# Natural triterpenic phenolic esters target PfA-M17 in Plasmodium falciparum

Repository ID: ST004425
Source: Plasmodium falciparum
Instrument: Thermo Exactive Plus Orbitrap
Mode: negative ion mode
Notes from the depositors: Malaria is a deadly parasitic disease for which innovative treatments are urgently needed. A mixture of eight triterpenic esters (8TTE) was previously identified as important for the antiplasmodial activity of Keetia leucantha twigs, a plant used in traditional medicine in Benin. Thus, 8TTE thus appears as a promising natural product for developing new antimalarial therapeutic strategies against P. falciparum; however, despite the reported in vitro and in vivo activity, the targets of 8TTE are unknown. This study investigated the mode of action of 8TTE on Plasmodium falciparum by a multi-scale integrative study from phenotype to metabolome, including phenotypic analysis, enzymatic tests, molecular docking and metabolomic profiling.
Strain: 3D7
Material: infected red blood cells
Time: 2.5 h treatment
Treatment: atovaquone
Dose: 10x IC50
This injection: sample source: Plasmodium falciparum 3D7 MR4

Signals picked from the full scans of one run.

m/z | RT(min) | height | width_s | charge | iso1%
593.524 | 20.21 | 4.5e5 | 4 | - | -
549.425 | 20.21 | 4.3e5 | 6 | - | -
380.327 | 20.21 | 4.3e5 | 5 | - | -
348.253 | 20.21 | 3.8e5 | 8 | - | -
302.188 | 20.22 | 2.8e6 | 6 | 1 | 22
473.277 | 20.22 | 1.7e6 | 7 | 1 | 30
252.159 | 20.22 | 1.5e6 | 7 | - | -
408.310 | 20.22 | 4.6e5 | 7 | - | -
481.399 | 20.22 | 4.2e5 | 6 | - | -
388.224 | 20.22 | 3.7e5 | 5 | - | -
288.217 | 20.23 | 1.4e6 | 8 | 1 | 21
310.238 | 20.23 | 1.1e6 | 6 | - | -
462.357 | 20.24 | 6.5e5 | 3 | - | -
362.253 | 20.24 | 5.6e5 | 4 | - | -
551.477 | 20.24 | 4.7e5 | 4 | - | -
345.230 | 20.25 | 2.5e6 | 5 | 1 | 17
452.373 | 20.25 | 2.1e6 | 3 | 1 | 27
410.253 | 20.25 | 1.3e6 | 7 | 1 | 29
386.290 | 20.25 | 1.3e6 | 5 | - | -
267.207 | 20.25 | 1.1e6 | 10 | - | -
493.363 | 20.25 | 7.3e5 | 10 | - | -
444.306 | 20.25 | 7.2e5 | 6 | - | -
360.252 | 20.25 | 5.9e5 | 4 | - | -
307.238 | 20.25 | 4.6e5 | 21 | - | -
384.285 | 20.25 | 4.2e5 | 12 | - | -
319.238 | 20.25 | 3.9e5 | 37 | - | -
566.451 | 20.25 | 3.7e5 | 12 | - | -
397.305 | 20.26 | 3.9e6 | 11 | 1 | 26
371.253 | 20.26 | 3.7e6 | 6 | - | -
387.285 | 20.26 | 2.5e6 | 7 | 1 | 21
320.222 | 20.26 | 2.1e6 | 10 | 1 | 20
437.300 | 20.26 | 1.8e6 | 28 | 1 | 27
554.524 | 20.26 | 1.5e6 | 13 | 1 | 40
471.378 | 20.26 | 1.4e6 | 7 | 1 | 27
469.326 | 20.26 | 1.4e6 | 15 | 1 | 26
439.271 | 20.26 | 1.3e6 | 4 | 1 | 27
339.300 | 20.26 | 1.2e6 | 11 | 1 | 21
403.295 | 20.26 | 9.5e5 | 6 | - | -
485.394 | 20.26 | 9.4e5 | 4 | - | -
395.363 | 20.26 | 8.7e5 | 16 | - | -
401.264 | 20.26 | 8.4e5 | 6 | - | -
272.222 | 20.26 | 8.3e5 | 5 | - | -
441.404 | 20.26 | 7.9e5 | 7 | - | -
580.431 | 20.26 | 7.4e5 | 6 | - | -
347.209 | 20.26 | 7.0e5 | 4 | - | -
269.211 | 20.26 | 6.8e5 | 6 | - | -
455.347 | 20.26 | 5.9e5 | 9 | - | -
471.305 | 20.26 | 4.1e5 | 16 | - | -
526.384 | 20.26 | 3.9e5 | 6 | - | -
539.441 | 20.27 | 3.9e5 | 2 | - | -
381.238 | 20.27 | 3.8e5 | 6 | - | -
326.305 | 20.29 | 2.7e6 | 43 | - | -
334.237 | 20.29 | 2.4e6 | 9 | 1 | 24
455.384 | 20.29 | 2.3e6 | 14 | 1 | 27
313.248 | 20.29 | 1.9e6 | 6 | 1 | 22
410.301 | 20.29 | 1.1e6 | 6 | 1 | 23
298.237 | 20.29 | 1.1e6 | 8 | - | -
431.339 | 20.29 | 9.3e5 | 13 | 1 | 25
277.180 | 20.29 | 5.1e5 | 7 | - | -
386.301 | 20.30 | 8.8e5 | 10 | - | -
383.326 | 20.30 | 5.8e5 | 6 | - | -
349.225 | 20.30 | 5.5e5 | 4 | - | -
407.267 | 20.30 | 4.9e5 | 8 | - | -
435.242 | 20.30 | 4.4e5 | 3 | - | -
443.383 | 20.30 | 5.7e5 | 12 | - | -
619.433 | 20.31 | 1.5e6 | 4 | 1 | 37
433.245 | 20.32 | 1.3e6 | 6 | 1 | 21
416.300 | 20.32 | 5.2e5 | 6 | - | -
266.147 | 20.32 | 3.7e5 | 3 | - | -
333.230 | 20.33 | 3.9e6 | 5 | - | -
416.263 | 20.33 | 1.9e6 | 12 | 1 | 26
526.457 | 20.33 | 1.5e6 | 12 | 1 | 33
335.227 | 20.33 | 1.4e6 | 5 | 1 | 17
466.363 | 20.33 | 1.2e6 | 5 | 1 | 27
436.268 | 20.33 | 4.8e5 | 9 | - | -
600.439 | 20.33 | 3.8e5 | 3 | - | -
423.285 | 20.34 | 1.5e6 | 16 | 1 | 25
368.198 | 20.34 | 6.8e5 | 5 | - | -
524.404 | 20.34 | 3.8e5 | 7 | - | -
340.212 | 20.35 | 2.6e6 | 18 | 1 | 21
461.300 | 20.35 | 1.6e6 | 10 | 1 | 30
331.259 | 20.35 | 6.5e5 | 5 | - | -
381.311 | 20.35 | 5.3e5 | 7 | - | -
420.274 | 20.35 | 4.2e5 | 10 | - | -
334.285 | 20.36 | 3.8e6 | 6 | 1 | 21
355.295 | 20.36 | 1.7e6 | 7 | 1 | 21
465.295 | 20.36 | 1.6e6 | 6 | 1 | 29
375.240 | 20.36 | 1.5e6 | 6 | 1 | 15
370.261 | 20.37 | 3.7e6 | 6 | 1 | 17
455.420 | 20.37 | 2.6e6 | 12 | 1 | 27
308.222 | 20.37 | 1.9e6 | 6 | 1 | 20
437.337 | 20.37 | 1.8e6 | 6 | 1 | 26
279.243 | 20.37 | 1.1e6 | 5 | - | -
442.327 | 20.37 | 5.7e5 | 7 | - | -
353.316 | 20.37 | 5.6e5 | 8 | - | -
265.180 | 20.37 | 4.4e5 | 4 | - | -
417.295 | 20.37 | 4.1e5 | 12 | - | -
422.337 | 20.37 | 3.8e5 | 11 | - | -
364.259 | 20.38 | 1.1e6 | 4 | 1 | 20
254.248 | 20.38 | 8.7e5 | 4 | - | -
428.319 | 20.38 | 3.9e5 | 36 | - | -
263.164 | 20.39 | 1.0e6 | 11 | - | -
389.264 | 20.39 | 1.0e6 | 10 | - | -
470.394 | 20.39 | 8.3e5 | 7 | 1 | 26
400.269 | 20.39 | 6.7e5 | 9 | - | -
477.295 | 20.39 | 3.8e5 | 7 | - | -
297.152 | 20.40 | 1.0e6 | 7 | - | -
320.306 | 20.40 | 8.5e5 | 7 | - | -
380.327 | 20.40 | 4.8e5 | 6 | - | -
454.352 | 20.40 | 4.8e5 | 12 | - | -
415.352 | 20.41 | 5.6e5 | 8 | - | -
402.304 | 20.41 | 3.7e5 | 7 | - | -
523.373 | 20.42 | 3.9e6 | 7 | 1 | 32
568.540 | 20.42 | 1.4e6 | 11 | 1 | 37
289.155 | 20.42 | 5.1e5 | 4 | - | -
377.256 | 20.42 | 4.0e5 | 8 | - | -
362.269 | 20.42 | 3.9e5 | 5 | - | -
343.295 | 20.43 | 3.2e6 | 5 | 1 | 20
341.280 | 20.43 | 1.3e6 | 7 | 1 | 22
256.191 | 20.43 | 1.1e6 | 6 | - | -
271.227 | 20.43 | 4.0e5 | 6 | - | -
404.219 | 20.44 | 8.8e5 | 4 | - | -
450.345 | 20.45 | 2.5e6 | 6 | - | -
474.389 | 20.45 | 2.1e6 | 6 | 1 | 24
250.180 | 20.45 | 1.4e6 | 11 | 1 | 16
366.263 | 20.45 | 8.5e5 | 21 | - | -
452.342 | 20.45 | 7.3e5 | 6 | 1 | 29
410.373 | 20.45 | 4.4e5 | 7 | - | -
413.373 | 20.45 | 4.1e5 | 8 | - | -
407.290 | 20.45 | 2.7e6 | 7 | 1 | 24
337.285 | 20.45 | 1.2e6 | 7 | 1 | 22
373.261 | 20.45 | 1.2e6 | 6 | 1 | 18
467.311 | 20.45 | 1.1e6 | 10 | 1 | 32
537.389 | 20.45 | 6.4e5 | 14 | - | -
443.267 | 20.45 | 4.9e5 | 12 | - | -
357.311 | 20.45 | 4.8e5 | 18 | - | -
445.318 | 20.45 | 4.7e5 | 11 | - | -
389.243 | 20.45 | 4.1e5 | 6 | - | -
425.337 | 20.46 | 4.0e6 | 5 | 1 | 27
393.347 | 20.46 | 2.5e6 | 6 | 1 | 26
429.323 | 20.46 | 7.9e5 | 7 | - | -
428.263 | 20.46 | 7.9e5 | 7 | 1 | 26
377.293 | 20.46 | 7.5e5 | 6 | - | -
427.235 | 20.46 | 7.3e5 | 4 | - | -
341.316 | 20.46 | 6.0e5 | 6 | - | -
414.296 | 20.47 | 3.0e6 | 6 | 1 | 20
269.222 | 20.47 | 2.5e6 | 8 | 1 | 17
262.180 | 20.47 | 1.4e6 | 4 | 1 | 19
401.256 | 20.47 | 1.3e6 | 7 | 1 | 22
320.199 | 20.47 | 8.0e5 | 4 | - | -
305.175 | 20.47 | 5.0e5 | 4 | - | -
280.227 | 20.47 | 4.7e5 | 5 | - | -
371.326 | 20.48 | 1.0e6 | 5 | 1 | 23
414.248 | 20.48 | 4.3e5 | 7 | - | -
387.249 | 20.48 | 4.3e5 | 5 | - | -
363.264 | 20.49 | 1.3e6 | 9 | - | -
482.402 | 20.49 | 5.0e5 | 20 | - | -
447.322 | 20.49 | 4.5e5 | 39 | - | -
496.410 | 20.49 | 4.3e5 | 13 | - | -
437.373 | 20.49 | 4.1e5 | 4 | - | -
526.384 | 20.49 | 4.0e5 | 11 | - | -
322.238 | 20.50 | 1.5e6 | 10 | 1 | 21
479.311 | 20.50 | 8.3e5 | 44 | 1 | 28
403.272 | 20.50 | 6.8e5 | 13 | - | -
535.373 | 20.50 | 5.8e5 | 6 | - | -
447.306 | 20.50 | 5.7e5 | 7 | - | -
439.272 | 20.50 | 4.1e5 | 5 | - | -
407.248 | 20.50 | 4.0e5 | 13 | - | -
480.342 | 20.50 | 4.0e5 | 48 | - | -
457.357 | 20.50 | 3.9e5 | 10 | - | -
447.334 | 20.51 | 1.6e6 | 6 | 1 | 26
300.217 | 20.52 | 2.0e6 | 5 | 1 | 18
389.280 | 20.53 | 1.4e6 | 6 | 1 | 24
517.368 | 20.53 | 1.3e6 | 11 | 1 | 35
346.258 | 20.54 | 3.6e6 | 6 | 1 | 20
416.264 | 20.54 | 1.5e6 | 7 | 1 | 23
477.332 | 20.54 | 7.7e5 | 15 | 1 | 28
454.327 | 20.55 | 9.5e5 | 7 | 1 | 24
492.404 | 20.55 | 6.8e5 | 11 | 1 | 34
333.238 | 20.55 | 6.1e5 | 5 | - | -
402.284 | 20.55 | 6.1e5 | 9 | - | -
265.227 | 20.55 | 4.9e5 | 6 | - | -
446.272 | 20.58 | 1.0e6 | 4 | 1 | 19
353.316 | 20.58 | 6.4e5 | 6 | - | -
491.347 | 20.58 | 6.1e5 | 15 | - | -
461.321 | 20.58 | 6.0e5 | 5 | - | -
445.276 | 20.58 | 5.3e5 | 4 | - | -
316.248 | 20.58 | 5.2e5 | 6 | - | -
402.265 | 20.58 | 3.9e5 | 4 | - | -
762.561 | 20.58 | 3.7e5 | 5 | - | -
370.258 | 20.59 | 2.4e6 | 6 | 1 | 21
694.535 | 20.59 | 1.0e6 | 4 | 1 | 40
708.514 | 20.59 | 5.5e5 | 4 | - | -
261.196 | 20.59 | 4.0e5 | 6 | - | -
383.290 | 20.60 | 2.4e6 | 18 | 1 | 22
309.173 | 20.60 | 1.3e6 | 4 | - | -
403.235 | 20.60 | 9.4e5 | 8 | 1 | 19
440.311 | 20.60 | 8.0e5 | 5 | - | -
511.373 | 20.60 | 5.1e5 | 22 | - | -
710.530 | 20.60 | 4.4e5 | 6 | 1 | 47
389.256 | 20.60 | 3.0e6 | 5 | - | -
449.300 | 20.60 | 2.0e6 | 5 | 1 | 23
252.159 | 20.60 | 1.5e6 | 6 | 1 | 15
476.384 | 20.60 | 9.9e5 | 6 | 1 | 27
391.253 | 20.60 | 8.4e5 | 6 | 1 | 28
331.238 | 20.60 | 6.7e5 | 6 | - | -
333.254 | 20.60 | 6.2e5 | 19 | - | -
432.383 | 20.60 | 5.7e5 | 20 | 1 | 33
712.546 | 20.60 | 4.2e5 | 5 | - | -
473.321 | 20.60 | 3.7e5 | 40 | - | -
443.311 | 20.61 | 7.2e5 | 11 | 1 | 24
327.264 | 20.61 | 5.5e5 | 6 | - | -
447.359 | 20.61 | 4.3e5 | 5 | - | -
485.277 | 20.61 | 3.8e5 | 4 | - | -
483.342 | 20.62 | 3.9e6 | 15 | 1 | 31
348.253 | 20.62 | 3.9e6 | 7 | 1 | 22
385.342 | 20.62 | 3.5e6 | 4 | 1 | 24
390.264 | 20.62 | 1.7e6 | 5 | 1 | 22
725.577 | 20.62 | 9.4e5 | 4 | 1 | 45
321.253 | 20.62 | 8.8e5 | 5 | 1 | 20
432.311 | 20.62 | 5.2e5 | 5 | - | -
363.241 | 20.62 | 4.1e5 | 4 | - | -
494.394 | 20.62 | 3.7e5 | 12 | - | -
361.261 | 20.63 | 3.0e6 | 5 | 1 | 22
433.307 | 20.63 | 2.3e6 | 6 | 1 | 22
307.238 | 20.63 | 1.7e6 | 6 | 1 | 19
477.314 | 20.63 | 9.9e5 | 5 | 1 | 22
407.267 | 20.63 | 9.6e5 | 10 | - | -
724.545 | 20.63 | 9.4e5 | 4 | 1 | 43
440.319 | 20.63 | 7.6e5 | 24 | - | -
424.325 | 20.63 | 5.9e5 | 18 | - | -
476.317 | 20.63 | 5.4e5 | 6 | - | -
741.572 | 20.63 | 5.2e5 | 4 | - | -
743.588 | 20.63 | 5.0e5 | 3 | 1 | 52
697.582 | 20.63 | 4.0e5 | 3 | - | -
388.224 | 20.64 | 1.5e6 | 4 | 1 | 24
258.206 | 20.64 | 1.4e6 | 6 | 1 | 14
440.300 | 20.64 | 8.3e5 | 6 | 1 | 23
413.336 | 20.64 | 7.2e5 | 6 | 1 | 26
279.162 | 20.64 | 5.7e5 | 4 | - | -
388.248 | 20.64 | 4.0e5 | 4 | - | -
439.352 | 20.65 | 1.3e6 | 10 | 1 | 29
362.245 | 20.65 | 4.3e5 | 6 | - | -
445.306 | 20.67 | 1.1e6 | 10 | 1 | 28
637.477 | 20.67 | 7.2e5 | 4 | 1 | 33
377.264 | 20.67 | 5.7e5 | 4 | - | -
656.520 | 20.67 | 4.6e5 | 4 | - | -
610.514 | 20.67 | 4.3e5 | 4 | - | -
481.399 | 20.68 | 1.8e6 | 20 | - | -
638.509 | 20.68 | 4.7e5 | 7 | - | -
414.332 | 20.69 | 3.7e6 | 6 | 1 | 23
357.238 | 20.69 | 2.6e6 | 6 | 1 | 19
346.239 | 20.69 | 2.0e6 | 5 | 1 | 15
354.311 | 20.69 | 2.0e6 | 5 | 1 | 21
390.246 | 20.69 | 1.9e6 | 5 | - | -
311.167 | 20.69 | 1.9e6 | 8 | 1 | 17
419.290 | 20.69 | 1.6e6 | 39 | 1 | 25
390.288 | 20.69 | 1.4e6 | 6 | - | -
452.384 | 20.69 | 1.2e6 | 6 | 1 | 28
373.269 | 20.69 | 1.1e6 | 12 | 1 | 16
389.250 | 20.69 | 1.0e6 | 5 | - | -
636.493 | 20.69 | 4.8e5 | 6 | - | -
569.451 | 20.69 | 4.7e5 | 3 | - | -
392.285 | 20.69 | 4.2e5 | 6 | - | -
277.180 | 20.69 | 3.7e5 | 6 | - | -
655.488 | 20.70 | 1.0e6 | 4 | 1 | 41
354.264 | 20.71 | 3.2e6 | 5 | 1 | 21
379.259 | 20.71 | 1.7e6 | 6 | 1 | 21
415.352 | 20.71 | 1.2e6 | 8 | - | -
439.280 | 20.71 | 1.2e6 | 6 | 1 | 26
457.399 | 20.71 | 7.4e5 | 10 | 1 | 29
360.274 | 20.71 | 4.7e5 | 7 | - | -
406.235 | 20.72 | 8.9e5 | 6 | 1 | 22
428.347 | 20.72 | 4.7e5 | 12 | - | -
459.298 | 20.73 | 1.0e6 | 14 | 1 | 25
269.222 | 20.73 | 1.0e6 | 6 | - | -
568.467 | 20.73 | 9.4e5 | 6 | 1 | 32
353.199 | 20.73 | 9.1e5 | 4 | - | -
654.504 | 20.73 | 9.0e5 | 7 | 1 | 37
466.363 | 20.73 | 8.8e5 | 6 | 1 | 28
283.229 | 20.73 | 3.7e5 | 3 | - | -
324.253 | 20.74 | 7.2e5 | 9 | - | -
344.258 | 20.75 | 1.1e6 | 5 | 1 | 35
485.277 | 20.75 | 8.3e5 | 5 | - | -
293.186 | 20.75 | 7.4e5 | 4 | - | -
412.288 | 20.75 | 6.2e5 | 12 | - | -
739.596 | 20.75 | 6.0e5 | 4 | 1 | 51
397.306 | 20.76 | 4.0e6 | 11 | 1 | 25
341.280 | 20.76 | 3.9e6 | 6 | 1 | 20
449.301 | 20.76 | 3.7e6 | 5 | 1 | 28
439.316 | 20.76 | 3.1e6 | 25 | - | -
567.483 | 20.76 | 3.0e6 | 3 | 1 | 33
336.253 | 20.76 | 1.9e6 | 6 | 1 | 25
377.256 | 20.76 | 1.8e6 | 6 | 1 | 14
430.363 | 20.76 | 1.4e6 | 7 | 1 | 25
389.262 | 20.76 | 1.4e6 | 5 | - | -
373.261 | 20.76 | 1.4e6 | 7 | 1 | 19
625.525 | 20.76 | 1.3e6 | 3 | 1 | 46
319.214 | 20.76 | 1.1e6 | 4 | - | -
569.499 | 20.76 | 9.0e5 | 4 | - | -
481.363 | 20.76 | 7.9e5 | 14 | 1 | 30
388.266 | 20.76 | 7.3e5 | 4 | - | -
430.327 | 20.76 | 7.2e5 | 8 | - | -
637.525 | 20.76 | 6.7e5 | 4 | - | -
621.530 | 20.76 | 6.1e5 | 4 | 1 | 40
518.372 | 20.76 | 6.0e5 | 10 | - | -
698.613 | 20.76 | 5.9e5 | 4 | 1 | 55
310.238 | 20.76 | 5.5e5 | 8 | - | -
566.451 | 20.76 | 5.0e5 | 9 | - | -
512.405 | 20.76 | 4.8e5 | 5 | - | -
370.342 | 20.76 | 4.8e5 | 7 | - | -
515.372 | 20.76 | 4.4e5 | 11 | - | -
510.389 | 20.76 | 4.2e5 | 11 | - | -
707.566 | 20.76 | 4.2e5 | 5 | - | -
380.279 | 20.77 | 1.0e6 | 8 | 1 | 23
379.295 | 20.77 | 9.1e5 | 21 | 1 | 27
498.426 | 20.77 | 7.8e5 | 10 | 1 | 29
493.363 | 20.77 | 7.1e5 | 12 | 1 | 30
373.306 | 20.77 | 6.6e5 | 6 | - | -
516.373 | 20.77 | 5.5e5 | 9 | - | -
479.347 | 20.77 | 4.4e5 | 45 | - | -
334.238 | 20.78 | 3.1e6 | 6 | 1 | 21
741.613 | 20.78 | 8.5e5 | 4 | 1 | 56
285.253 | 20.78 | 6.7e5 | 5 | - | -
452.342 | 20.78 | 5.2e5 | 6 | - | -
321.230 | 20.78 | 4.5e5 | 4 | - | -
705.551 | 20.78 | 4.2e5 | 4 | - | -
459.306 | 20.78 | 3.7e5 | 5 | - | -
517.368 | 20.79 | 1.9e6 | 9 | - | -
450.345 | 20.79 | 1.7e6 | 7 | - | -
474.389 | 20.79 | 1.3e6 | 7 | 1 | 29
451.353 | 20.79 | 1.2e6 | 11 | 1 | 30
413.373 | 20.79 | 1.1e6 | 10 | 1 | 29
320.258 | 20.79 | 5.4e5 | 6 | - | -
448.304 | 20.79 | 4.6e5 | 6 | - | -
335.210 | 20.79 | 4.5e5 | 8 | - | -
356.235 | 20.79 | 4.1e5 | 6 | - | -
397.225 | 20.80 | 5.9e5 | 4 | - | -
414.369 | 20.80 | 5.8e5 | 7 | - | -
481.326 | 20.81 | 2.6e6 | 6 | 1 | 28
387.285 | 20.81 | 2.0e6 | 7 | 1 | 20
414.285 | 20.81 | 1.1e6 | 8 | 1 | 27
457.282 | 20.81 | 8.6e5 | 6 | 1 | 27
363.241 | 20.81 | 8.2e5 | 7 | - | -
316.227 | 20.81 | 3.7e5 | 8 | - | -
392.243 | 20.82 | 1.2e6 | 5 | 1 | 25
327.264 | 20.82 | 9.5e5 | 14 | 1 | 21
536.405 | 20.82 | 3.8e5 | 13 | - | -
445.306 | 20.84 | 1.6e6 | 5 | 1 | 29
385.342 | 20.84 | 1.1e6 | 10 | 1 | 25
456.343 | 20.84 | 9.1e5 | 5 | - | -
306.243 | 20.84 | 5.6e5 | 6 | - | -
824.649 | 20.84 | 4.2e5 | 4 | 1 | 48
595.441 | 20.84 | 3.9e5 | 5 | - | -
281.247 | 20.85 | 3.6e6 | 10 | 1 | 20
404.267 | 20.85 | 2.4e6 | 5 | 1 | 15
451.316 | 20.85 | 1.6e6 | 16 | 1 | 28
391.295 | 20.85 | 4.3e5 | 30 | - | -
723.561 | 20.85 | 4.0e5 | 3 | - | -
377.279 | 20.86 | 1.4e6 | 10 | 1 | 24
374.305 | 20.86 | 9.8e5 | 10 | 1 | 26
458.314 | 20.86 | 6.9e5 | 10 | - | -
346.249 | 20.86 | 4.5e5 | 8 | - | -
554.524 | 20.86 | 4.5e5 | 10 | - | -
740.588 | 20.86 | 3.8e5 | 3 | - | -
453.332 | 20.87 | 3.3e6 | 8 | 1 | 27
250.144 | 20.87 | 6.3e5 | 5 | - | -
438.332 | 20.87 | 4.8e5 | 8 | - | -
433.306 | 20.88 | 2.0e6 | 7 | 1 | 21
482.358 | 20.88 | 9.3e5 | 9 | 1 | 29
422.337 | 20.88 | 7.3e5 | 10 | 1 | 27
359.246 | 20.88 | 3.7e5 | 7 | - | -
407.326 | 20.89 | 3.2e6 | 8 | 1 | 27
447.306 | 20.89 | 1.5e6 | 6 | - | -
391.272 | 20.89 | 1.1e6 | 7 | 1 | 23
424.342 | 20.89 | 8.0e5 | 8 | 1 | 28
497.358 | 20.89 | 3.8e5 | 38 | - | -
429.331 | 20.89 | 2.5e6 | 6 | 1 | 24
342.264 | 20.89 | 2.5e6 | 6 | 1 | 21
443.303 | 20.89 | 2.5e6 | 7 | 1 | 31
263.212 | 20.89 | 6.4e5 | 6 | - | -
634.478 | 20.89 | 3.7e5 | 7 | - | -
355.295 | 20.90 | 2.3e6 | 11 | 1 | 21
526.457 | 20.90 | 2.0e6 | 10 | 1 | 35
362.269 | 20.90 | 5.8e5 | 6 | - | -
443.384 | 20.91 | 2.4e6 | 5 | 1 | 28
373.269 | 20.91 | 1.1e6 | 5 | 1 | 18
421.378 | 20.91 | 8.6e5 | 14 | 1 | 27
431.303 | 20.91 | 8.1e5 | 6 | 1 | 21
445.290 | 20.91 | 5.6e5 | 5 | - | -
405.287 | 20.91 | 5.1e5 | 12 | - | -
347.269 | 20.91 | 4.2e5 | 11 | - | -
410.362 | 20.91 | 3.8e5 | 5 | - | -
389.256 | 20.92 | 1.4e6 | 6 | 1 | 20
305.211 | 20.92 | 7.7e5 | 8 | - | -
381.311 | 20.92 | 7.2e5 | 11 | 1 | 23
323.269 | 20.92 | 6.5e5 | 11 | - | -
295.238 | 20.92 | 6.1e5 | 5 | - | -
810.526 | 20.92 | 4.4e5 | 65 | - | -
275.164 | 20.92 | 4.0e5 | 6 | - | -
